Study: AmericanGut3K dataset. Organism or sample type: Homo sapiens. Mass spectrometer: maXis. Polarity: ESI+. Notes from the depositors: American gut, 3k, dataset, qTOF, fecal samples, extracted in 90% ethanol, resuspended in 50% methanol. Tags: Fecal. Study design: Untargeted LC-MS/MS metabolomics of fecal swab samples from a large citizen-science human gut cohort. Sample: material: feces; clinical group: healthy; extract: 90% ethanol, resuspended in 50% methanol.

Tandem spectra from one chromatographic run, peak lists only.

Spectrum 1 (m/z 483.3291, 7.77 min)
93.924 4
161.111 5
176.141 4
183.124 5
202.170 4
284.240 4
313.262 14
351.202 6
385.024 4
391.216 4
421.277 5
423.237 5
441.337 7
456.227 6
465.378 5
466.300 6
480.441 4
480.556 14
481.110 5
481.263 6
481.352 95
483.333 100

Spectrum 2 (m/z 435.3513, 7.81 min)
83.083 6
85.101 8
98.985 100
116.994 5
129.072 5
151.076 6
152.082 4
187.148 4
196.976 4
213.013 11
216.999 4
267.172 6
275.284 5
285.178 4
328.293 8
347.319 4
372.813 4
379.046 7
415.332 10
433.298 8
433.364 5

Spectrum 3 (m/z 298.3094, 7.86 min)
151.145 12
199.991 10
256.238 7
256.265 74
257.261 8
258.278 6
283.021 6
296.296 7
298.312 100

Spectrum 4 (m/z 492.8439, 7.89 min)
85.102 3
89.060 23
133.085 22
177.111 12
221.140 7
297.284 4
311.295 100
312.298 25

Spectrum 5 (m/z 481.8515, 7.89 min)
83.086 7
85.098 4
89.060 20
97.105 5
99.119 9
101.094 5
111.116 4
133.090 3
134.090 4
137.136 4
177.112 8
179.134 5
267.265 10
277.290 3
295.070 4
311.296 100
312.288 15
321.245 5
340.717 4
355.330 5
431.209 4
480.301 11

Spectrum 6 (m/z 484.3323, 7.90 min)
83.087 7
85.101 3
89.057 4
97.101 5
109.102 3
123.118 4
133.087 6
137.135 5
166.092 4
232.128 3
267.269 9
311.222 3
311.294 100
312.302 20
377.213 4
481.402 3

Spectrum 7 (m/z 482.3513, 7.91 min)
87.043 7
89.060 4
95.087 6
133.086 9
177.110 4
267.265 5
311.296 100
312.299 27
313.290 4
421.233 3
480.296 7
480.544 5
480.801 3

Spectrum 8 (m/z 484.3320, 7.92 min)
89.060 4
109.100 5
133.085 5
144.077 5
166.096 3
177.114 5
188.101 7
267.269 11
309.196 3
311.294 100
312.298 26
313.278 5
313.306 4
481.349 5
482.260 4
482.353 3

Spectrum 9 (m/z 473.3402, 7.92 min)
89.060 17
133.085 17
177.113 7
265.165 3
311.295 100
312.299 24
471.332 6

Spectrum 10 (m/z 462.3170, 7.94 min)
89.060 10
98.108 4
98.984 5
109.102 4
113.129 7
121.102 4
123.117 5
127.038 4
133.010 5
133.089 12
188.103 5
210.121 5
243.165 4
265.252 4
267.268 10
269.280 4
311.296 100
312.303 18
329.196 5
330.177 7
355.065 6
447.303 5

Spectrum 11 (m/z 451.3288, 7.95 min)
89.061 13
95.086 8
133.085 8
144.956 3
146.090 4
155.013 4
177.108 6
247.210 4
307.191 3
311.297 100
312.301 19
449.211 3
449.333 3

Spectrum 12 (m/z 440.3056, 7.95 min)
83.089 20
85.099 19
89.059 18
95.089 18
111.121 24
124.119 20
177.110 23
189.069 21
221.142 17
249.257 14
267.264 48
268.997 16
300.174 19
311.293 100
312.263 18
354.044 16
354.845 33
415.194 16
422.368 15
438.241 15
438.397 21
438.497 49

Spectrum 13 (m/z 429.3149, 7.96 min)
81.074 10
85.104 6
89.058 26
97.098 5
105.109 4
107.074 5
133.085 45
137.133 4
151.072 4
159.105 5
171.136 6
177.109 14
177.158 5
184.128 5
221.136 9
235.200 5
265.163 8
267.269 12
283.263 8
311.295 100
312.297 18
427.308 17

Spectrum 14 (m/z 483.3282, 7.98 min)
87.045 17
158.975 12
166.085 12
201.165 7
231.200 8
239.143 10
267.282 8
271.065 7
283.269 8
284.290 7
311.283 6
311.309 6
313.269 15
365.258 7
380.339 7
431.762 10
480.548 23
480.815 9
481.364 17
481.514 8
481.562 6
483.328 100

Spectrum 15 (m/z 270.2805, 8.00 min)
269.188 3
269.305 6
269.701 3
270.233 4
270.280 100
270.316 65

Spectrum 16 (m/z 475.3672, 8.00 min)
155.023 4
163.102 6
174.002 4
177.165 5
178.166 3
267.179 5
282.067 4
283.265 10
310.332 4
311.186 3
311.296 100
311.808 4
312.301 25
312.792 4
313.021 4
472.355 3
473.277 4

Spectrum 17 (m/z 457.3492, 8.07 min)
108.928 7
124.080 8
159.137 6
177.113 8
180.941 7
229.050 6
231.876 5
255.234 9
273.225 6
277.234 8
311.297 100
312.299 19
313.297 6
319.155 6
419.353 6
426.318 7
453.395 5
457.346 60

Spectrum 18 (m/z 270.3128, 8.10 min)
81.070 14
83.085 18
97.100 18
149.137 19
165.091 14
270.316 100

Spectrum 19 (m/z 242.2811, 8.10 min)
85.102 13
113.129 3
153.127 2
207.962 4
242.285 100

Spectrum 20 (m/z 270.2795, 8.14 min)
83.088 6
84.078 9
98.097 5
126.993 8
151.157 6
155.098 7
253.217 6
270.281 100

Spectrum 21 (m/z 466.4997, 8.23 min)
81.070 7
98.984 8
155.106 8
163.150 6
167.073 7
184.109 6
227.198 8
242.248 6
261.128 7
279.818 7
286.010 6
300.057 7
300.272 7
313.267 11
333.141 6
381.317 5
386.265 6
406.183 7
423.317 9
426.198 5
464.284 7
466.500 100

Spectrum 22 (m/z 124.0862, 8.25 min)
123.062 6
123.089 10
124.088 100

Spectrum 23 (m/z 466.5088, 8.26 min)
89.064 58
104.068 35
124.079 43
126.023 36
133.083 39
163.151 54
177.109 100
183.950 33
184.072 26
199.124 47
225.065 28
230.002 35
242.246 42
243.248 46
283.167 28
299.231 40
300.071 63
341.260 39
353.207 29
462.107 29
464.291 42
464.389 29

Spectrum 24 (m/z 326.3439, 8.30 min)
83.087 8
89.062 8
130.120 9
139.114 9
169.083 5
282.307 4
283.284 6
284.291 24
286.308 5
324.311 4
326.346 100

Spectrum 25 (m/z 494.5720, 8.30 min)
98.982 6
109.099 4
135.105 3
139.088 3
175.144 3
199.171 2
221.135 3
227.203 3
327.215 3
371.352 2
377.200 3
435.365 6
473.257 2
475.825 2
477.230 3
478.496 3
492.544 9
492.923 2
494.566 100

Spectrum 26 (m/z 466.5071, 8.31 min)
79.055 6
85.101 5
101.059 4
121.102 7
155.009 5
184.068 4
195.122 7
199.163 6
211.094 5
213.143 4
215.178 5
242.281 6
270.292 8
271.212 4
287.007 5
297.076 7
300.031 4
307.193 5
320.980 5
334.106 5
372.265 7
466.505 100

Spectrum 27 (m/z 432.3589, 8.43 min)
98.985 100
99.080 8
99.117 16
115.052 20
125.067 7
131.047 11
131.075 8
133.047 12
151.081 11
163.075 9
167.068 8
173.093 9
191.109 72
193.014 8
198.988 8
205.117 8
213.992 8
217.119 11
263.166 12
267.170 11
352.187 9
432.356 42

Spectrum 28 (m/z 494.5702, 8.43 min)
89.062 3
98.985 5
109.098 2
133.086 3
154.048 2
156.013 2
195.124 2
219.213 3
229.049 2
233.223 3
240.267 2
243.285 2
255.240 2
362.817 2
380.269 2
438.401 2
476.189 3
479.938 2
492.509 2
492.546 2
494.567 100

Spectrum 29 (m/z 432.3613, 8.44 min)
98.983 100
137.101 5
152.082 14
164.087 7
165.090 12
180.978 6
188.086 7
189.093 7
191.109 54
199.007 7
213.012 9
263.157 7
267.169 10
300.134 8
311.297 7
351.179 8
385.881 8
400.472 9
414.349 6
415.246 7
430.113 7
430.370 7

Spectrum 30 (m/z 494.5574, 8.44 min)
99.079 29
119.000 33
156.956 20
171.140 25
227.199 32
233.185 25
255.240 25
265.809 22
267.166 28
269.191 40
312.184 26
312.299 19
373.290 33
383.051 26
433.334 20
435.287 25
491.453 51
491.680 21
492.545 100

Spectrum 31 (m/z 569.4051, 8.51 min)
87.044 5
117.073 3
127.143 3
133.098 3
173.155 5
174.161 3
175.124 3
184.171 8
206.121 3
234.174 3
272.190 4
275.102 4
282.276 3
283.258 7
284.296 3
311.295 5
313.266 4
371.237 3
549.221 3
566.415 6
566.558 15
569.402 100

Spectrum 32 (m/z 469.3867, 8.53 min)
89.061 10
203.170 4
214.218 4
226.047 3
226.220 4
228.228 4
259.327 6
288.732 6
302.065 5
327.218 3
342.292 4
355.239 4
407.240 5
423.266 4
423.324 5
431.810 4
450.804 4
466.471 7
466.536 59
467.333 4
467.539 57
469.386 100

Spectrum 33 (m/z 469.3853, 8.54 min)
103.043 4
126.026 8
173.019 6
232.184 6
243.284 4
311.819 3
345.306 5
349.153 5
384.217 7
409.379 4
425.278 4
451.472 4
466.268 3
466.366 5
466.537 98
467.312 9
467.440 5
467.537 34
469.386 100

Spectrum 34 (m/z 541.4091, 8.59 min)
87.042 8
105.047 13
115.073 8
118.095 9
145.086 37
175.122 8
186.125 10
199.133 10
227.203 32
254.284 11
256.262 12
281.296 9
282.278 13
283.263 18
284.292 13
292.957 13
314.272 11
357.045 8
400.085 9
512.340 9
538.567 12
541.408 100

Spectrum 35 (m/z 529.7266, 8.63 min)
87.046 25
99.080 16
101.095 8
107.088 9
108.084 27
117.091 100
118.092 8
145.104 9
159.134 7
160.118 7
175.133 44
209.187 7
227.203 18
233.176 33
234.178 8
236.057 7
265.167 7
283.258 14
291.217 8
333.308 11
425.312 8
527.389 25

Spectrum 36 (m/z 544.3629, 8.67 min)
81.031 7
117.089 12
136.120 7
157.105 8
157.120 7
186.125 8
204.179 6
220.077 10
227.202 14
240.883 7
244.175 11
280.267 9
301.691 6
311.287 7
359.128 6
377.192 6
389.253 9
415.328 7
484.410 6
541.370 22
541.548 9
544.359 100

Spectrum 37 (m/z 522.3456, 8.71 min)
118.097 19
125.098 23
131.034 13
163.146 21
175.139 18
226.045 25
227.203 36
241.123 20
249.041 15
250.984 24
259.186 16
283.254 18
293.268 12
342.314 14
365.318 13
476.407 12
491.499 15
495.829 13
520.411 13
520.508 15
520.568 26
522.346 100

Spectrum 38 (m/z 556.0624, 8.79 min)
81.028 11
101.096 12
108.084 14
117.090 79
146.112 25
157.101 23
166.132 15
175.111 11
175.134 50
186.125 34
187.131 11
215.147 11
233.175 38
244.166 13
291.222 14
302.206 11
345.179 9
553.284 9
553.352 18
553.410 100
553.540 12
554.411 42

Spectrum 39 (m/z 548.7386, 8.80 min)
87.047 14
99.083 14
101.094 10
108.086 9
115.072 17
117.065 8
117.090 100
146.113 46
166.129 8
175.101 9
175.131 71
192.153 8
203.171 15
206.140 12
233.179 37
234.178 10
255.231 13
282.280 17
291.216 21
378.423 8
517.317 8
530.398 8

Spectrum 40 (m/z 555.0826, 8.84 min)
81.032 39
99.083 16
115.077 10
117.091 100
118.094 13
175.134 70
176.138 11
186.123 55
195.801 12
204.150 13
215.133 10
233.173 32
233.222 10
243.188 12
244.169 15
283.272 15
291.214 11
302.204 15
389.250 21
429.289 12
465.338 14
552.563 12

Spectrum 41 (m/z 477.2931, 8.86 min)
85.107 8
89.058 7
91.051 7
98.984 100
139.075 8
151.079 6
161.064 6
165.163 7
167.061 6
175.135 6
251.052 8
253.019 9
253.044 15
261.257 6
267.170 11
297.283 6
309.105 13
324.170 7
365.161 18
416.318 6
435.361 20
475.291 19

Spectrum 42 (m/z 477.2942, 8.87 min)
98.984 100
116.996 14
139.995 4
145.110 6
148.128 5
242.283 4
253.045 24
261.183 4
267.174 4
272.048 5
307.113 6
309.099 11
311.287 5
312.292 5
337.293 6
365.169 17
366.167 4
371.240 9
421.229 16
422.197 8
435.367 11
475.286 13

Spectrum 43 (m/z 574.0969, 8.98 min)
81.030 15
99.079 12
101.097 9
105.071 7
115.076 21
117.090 100
157.102 8
175.133 41
186.121 12
215.147 12
233.176 21
234.182 13
244.168 13
291.211 8
296.255 7
313.199 7
331.210 11
349.266 7
429.288 11
502.803 7
571.412 19
571.513 8

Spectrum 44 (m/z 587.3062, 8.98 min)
81.036 55
87.044 75
87.082 45
117.090 36
131.093 39
135.112 37
157.120 36
164.105 36
175.135 85
210.197 43
245.230 54
246.228 33
255.229 47
256.241 38
263.242 100
289.195 52
363.060 63
531.170 35
532.277 36
585.401 49
585.419 61
585.483 49

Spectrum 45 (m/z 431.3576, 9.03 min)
85.102 10
98.984 100
99.119 5
116.995 16
149.065 5
149.100 7
160.040 8
163.084 9
164.084 5
165.051 5
165.087 6
167.072 21
168.081 11
175.140 5
181.088 9
192.076 6
207.106 15
249.155 6
413.344 7
429.283 19
429.319 12
429.372 27

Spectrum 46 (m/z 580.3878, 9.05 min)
99.080 16
109.097 11
117.091 22
138.119 13
153.064 13
175.134 12
186.122 20
191.123 10
201.117 10
206.140 12
233.169 12
253.274 11
255.226 19
282.275 16
283.283 16
295.150 10
310.306 20
311.296 14
324.290 35
496.332 10
577.482 17
580.387 100

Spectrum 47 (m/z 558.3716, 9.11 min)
87.042 32
124.090 96
125.087 34
125.127 26
137.134 33
139.108 26
145.099 28
186.125 25
215.167 30
223.144 25
237.245 36
255.243 27
277.225 32
283.262 29
351.266 30
357.052 28
429.295 25
515.332 25
539.352 25
544.288 32
555.441 29
558.373 100

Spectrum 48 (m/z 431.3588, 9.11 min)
96.117 4
98.984 100
116.996 6
144.105 4
147.090 4
161.064 3
163.117 3
165.092 8
167.073 4
175.078 3
179.108 6
185.039 3
192.079 4
249.224 4
339.260 3
414.168 3
429.277 3
429.311 7
429.379 12

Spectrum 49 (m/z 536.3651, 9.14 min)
98.983 10
162.904 7
175.145 6
198.912 7
239.268 6
250.123 8
282.279 100
283.261 11
300.063 10
311.314 8
325.819 6
327.203 7
365.175 5
411.136 8
417.222 6
509.867 6
510.416 6
533.322 6
533.370 9
533.426 13
533.851 8
536.366 31

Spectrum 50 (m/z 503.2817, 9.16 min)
89.061 7
98.980 7
161.096 9
179.067 9
211.204 8
227.191 6
235.161 11
377.223 10
386.257 7
393.428 9
455.335 6
457.293 17
458.299 10
459.285 9
462.724 8
475.283 6
488.482 8
501.340 12
501.379 7
501.440 10
501.485 9
503.281 100

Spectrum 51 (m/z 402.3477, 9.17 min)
85.102 8
89.058 8
95.076 8
124.053 7
125.076 8
134.060 7
135.081 9
136.052 13
137.032 9
137.058 22
138.066 8
150.068 8
158.088 8
177.090 41
178.099 8
208.202 7
253.103 6
299.165 6
315.173 6
343.209 7
400.259 6
402.350 100

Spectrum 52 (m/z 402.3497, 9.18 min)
123.050 3
124.051 10
136.051 10
137.062 26
138.066 15
139.149 3
143.010 3
149.097 2
150.074 3
162.066 2
177.091 25
191.110 2
199.110 3
208.127 2
222.149 2
337.342 3
360.996 2
382.839 2
386.346 4
399.315 2
400.280 9
402.348 100

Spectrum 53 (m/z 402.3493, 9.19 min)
103.042 4
111.043 6
135.853 8
136.053 8
136.117 4
137.058 13
138.066 8
139.064 4
150.052 5
163.082 4
177.094 19
178.086 5
178.135 7
206.124 5
225.001 6
234.112 5
255.231 6
353.239 5
372.248 6
400.272 11
400.315 8
402.350 100

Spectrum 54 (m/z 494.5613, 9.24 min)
85.098 3
89.058 2
97.101 2
98.985 16
99.988 2
141.162 2
185.190 2
187.036 3
237.234 2
267.177 3
271.275 2
280.184 2
283.146 2
299.188 2
433.351 2
435.357 5
447.216 2
477.437 2
478.484 2
492.484 2
492.545 4
494.566 100

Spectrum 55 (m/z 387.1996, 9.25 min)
81.070 7
119.084 8
126.097 6
175.038 5
222.116 6
282.179 9
339.362 5
341.191 5
343.297 5
385.274 12
387.199 100

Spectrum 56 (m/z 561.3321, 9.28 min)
91.056 7
124.085 8
183.064 6
207.143 6
225.170 7
233.177 8
281.254 6
281.297 8
282.279 90
283.281 11
291.225 6
299.307 10
309.323 11
310.310 76
327.341 30
444.252 6
515.312 9
526.452 6
539.213 6
559.377 100
559.565 6
561.328 65

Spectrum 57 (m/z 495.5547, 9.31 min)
97.104 6
98.984 100
116.996 16
223.119 9
243.202 5
243.287 7
255.229 10
262.891 7
264.279 9
267.174 9
271.314 9
283.172 5
285.255 6
381.749 5
381.987 6
435.365 16
436.362 6
453.335 7
458.384 8
461.123 5
479.503 12
493.546 6

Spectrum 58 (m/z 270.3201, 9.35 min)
85.097 88
156.009 92
262.020 100

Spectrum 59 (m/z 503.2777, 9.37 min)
135.116 33
175.130 46
219.877 35
227.196 54
228.202 38
240.091 56
242.286 51
291.224 30
311.295 51
316.101 40
324.318 40
357.218 37
399.115 35
399.233 29
457.275 75
474.393 44
500.329 37
500.416 81
500.520 29
501.148 32
501.335 71
501.379 100

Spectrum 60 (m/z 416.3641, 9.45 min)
119.086 8
133.069 4
145.101 4
150.068 31
150.892 3
151.075 99
152.066 4
152.082 4
164.091 7
175.137 4
177.091 6
178.094 4
183.212 4
187.155 4
189.121 4
191.107 16
206.134 3
239.170 3
373.308 6
416.365 100

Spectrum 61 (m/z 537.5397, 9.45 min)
87.049 5
97.104 5
117.055 4
145.083 5
203.122 4
223.066 5
224.055 4
254.250 4
256.272 11
280.262 5
281.297 17
282.278 100
283.284 26
285.308 4
299.301 13
311.289 5
371.102 4
517.505 4
534.596 5
535.297 5
535.356 4
537.534 19

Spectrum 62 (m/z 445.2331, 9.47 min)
119.087 11
136.115 7
140.048 4
193.955 6
208.167 7
223.056 5
227.088 7
261.115 6
299.146 5
310.178 4
360.293 4
365.235 5
399.241 16
407.268 7
443.325 70
445.237 100

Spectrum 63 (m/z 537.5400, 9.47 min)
87.046 11
100.111 7
101.140 8
123.087 9
216.199 7
227.200 8
239.246 9
256.268 11
281.295 15
282.282 100
283.208 9
283.272 20
296.320 8
299.061 9
299.305 49
300.316 13
300.356 8
372.092 10
435.899 10
518.477 7
535.351 7
537.536 69
